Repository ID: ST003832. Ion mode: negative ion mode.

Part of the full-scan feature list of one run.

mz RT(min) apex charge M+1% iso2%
621.077 6.73 6.4e4 - - -
194.989 6.73 5.1e4 - - -
150.049 6.73 4.1e4 - - -
407.046 6.75 5.4e4 - - -
162.970 6.76 5.7e4 - - -
199.023 6.76 4.6e4 - - -
243.013 6.76 4.4e4 - - -
623.093 6.78 8.3e4 - - -
352.070 6.78 4.4e4 - - -
163.018 6.81 1.0e5 - - -
809.129 6.81 9.2e4 1 39 -
112.004 6.81 3.8e4 - - -
307.049 6.83 5.2e5 1 12 -
122.086 6.83 4.4e5 - - -
306.064 6.83 3.6e5 - - -
306.052 6.83 1.7e5 - - -
305.068 6.83 8.2e4 - - -
163.031 6.83 7.6e4 - - -
253.032 6.83 5.9e4 - - -
191.012 6.83 5.5e4 - - -
171.067 6.83 3.8e4 - - -
185.082 6.83 3.6e4 - - -
134.046 6.86 1.8e5 - - -
72.993 6.86 1.2e5 - - -
591.064 6.86 4.2e4 - - -
116.072 6.88 5.5e5 - - -
181.012 6.88 6.7e4 - - -
327.058 6.91 8.9e4 - - -
129.014 6.91 4.6e4 - - -
211.023 6.91 4.5e4 - - -
236.005 6.93 2.8e5 - - -
424.580 6.94 4.9e4 - - -
841.157 6.94 4.5e4 - - -
777.103 6.94 4.3e4 - - -
315.034 6.96 4.0e4 - - -
173.001 6.96 3.6e4 - - -
163.080 6.99 5.3e4 - - -
377.035 6.99 5.0e4 - - -
87.045 6.99 4.1e4 - - -
641.103 6.99 4.1e4 - - -
163.018 7.01 1.0e5 - - -
147.947 7.01 6.8e4 - - -
121.082 7.01 5.4e4 - - -
372.079 7.01 3.8e4 - - -
128.036 7.04 3.6e5 - - -
115.004 7.04 2.8e5 - - -
72.993 7.04 1.3e5 - - -
129.015 7.04 4.1e4 - - -
234.976 7.04 3.9e4 - - -
343.053 7.06 2.6e5 1 14 -
325.042 7.06 5.3e4 - - -
390.073 7.06 1.9e5 - - -
162.970 7.06 5.7e4 - - -
354.069 7.08 8.9e4 - - -
255.000 7.08 4.5e4 - - -
141.017 7.09 2.7e5 - - -
203.024 7.09 6.4e4 - - -
292.032 7.09 6.3e4 - - -
551.106 7.11 5.7e4 1 33 -
174.993 7.11 5.2e4 - - -
259.058 7.11 4.9e4 - - -
887.161 7.11 4.3e4 - - -
217.003 7.11 4.3e4 - - -
459.057 7.13 4.4e4 1 12 -
201.026 7.14 5.6e5 1 11 -
163.032 7.14 8.4e4 - - -
837.124 7.14 4.8e4 - - -
533.096 7.14 3.6e4 - - -
499.095 7.16 4.7e4 1 20 -
320.063 7.16 2.3e5 - - -
307.068 7.16 2.2e5 1 11 -
72.993 7.16 1.8e5 - - -
302.053 7.16 1.1e5 - - -
425.076 7.16 6.3e4 - - -
194.989 7.16 4.5e4 - - -
182.994 7.16 4.1e4 - - -
423.096 7.16 4.0e4 - - -
332.063 7.16 3.9e4 - - -
338.074 7.18 2.3e5 1 11 -
269.078 7.18 1.3e5 - - -
519.080 7.18 1.0e5 - - -
261.043 7.18 7.2e4 - - -
436.079 7.19 4.4e5 - - -
134.049 7.19 2.9e5 - - -
436.092 7.19 2.6e5 1 7 -
231.051 7.19 2.1e5 1 10 -
933.165 7.19 1.7e5 1 43 -
855.136 7.19 1.7e5 1 40 -
481.101 7.19 1.5e5 1 10 -
335.080 7.19 1.4e5 - - -
291.053 7.19 1.4e5 - - -
260.041 7.19 1.1e5 - - -
854.140 7.19 8.9e4 - - -
932.170 7.19 8.1e4 - - -
915.157 7.19 7.9e4 - - -
187.073 7.19 7.5e4 - - -
969.238 7.19 5.6e4 - - -
351.058 7.19 5.5e4 - - -
348.063 7.19 5.5e4 - - -
509.096 7.19 4.8e4 - - -
